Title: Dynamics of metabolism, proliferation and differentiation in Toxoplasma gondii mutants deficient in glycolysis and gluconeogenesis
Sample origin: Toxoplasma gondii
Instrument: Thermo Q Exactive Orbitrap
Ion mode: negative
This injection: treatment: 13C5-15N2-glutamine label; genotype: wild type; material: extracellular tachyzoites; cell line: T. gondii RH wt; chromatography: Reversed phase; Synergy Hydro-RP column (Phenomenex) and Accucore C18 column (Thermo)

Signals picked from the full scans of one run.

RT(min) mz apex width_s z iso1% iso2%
1.80 261.992 1.8e5 5 - - -
1.80 375.913 1.7e5 3 - - -
1.80 336.118 1.5e5 4 - - -
1.80 411.971 1.2e5 4 - - -
1.80 344.731 1.2e5 2 - - -
1.80 357.142 2.3e5 9 - - -
1.80 130.050 2.2e5 5 - - -
1.80 280.060 1.9e5 3 - - -
1.80 311.958 1.8e5 3 - - -
1.80 134.092 1.5e5 3 - - -
1.80 308.102 1.3e5 6 - - -
1.81 361.065 2.8e5 3 - - -
1.81 311.919 1.6e5 2 - - -
1.81 115.003 1.4e5 3 - - -
1.81 240.992 3.1e5 3 - - -
1.81 317.099 2.3e5 6 - - -
1.81 274.058 2.0e5 3 - - -
1.81 317.052 1.7e5 4 - - -
1.81 244.102 1.4e5 6 - - -
1.82 340.110 2.6e5 4 - - -
1.82 339.064 2.6e5 3 - - -
1.82 260.929 2.6e5 3 - - -
1.82 439.073 2.5e5 4 - - -
1.82 340.152 2.4e5 3 - - -
1.82 343.163 2.1e5 3 - - -
1.82 336.030 1.7e5 2 - - -
1.82 201.033 1.1e5 3 - - -
1.82 292.069 1.0e5 2 - - -
1.82 441.070 9.5e4 2 - - -
1.82 296.082 3.5e5 3 - - -
1.82 287.071 3.3e5 3 - - -
1.82 238.947 2.9e5 3 - - -
1.82 327.114 2.9e5 2 - - -
1.82 123.036 2.7e5 3 - - -
1.82 202.970 2.6e5 3 - - -
1.82 176.974 2.5e5 3 - - -
1.82 359.158 2.5e5 5 - - -
1.82 402.106 1.9e5 4 - - -
1.82 318.150 1.9e5 2 - - -
1.82 363.124 1.9e5 2 - - -
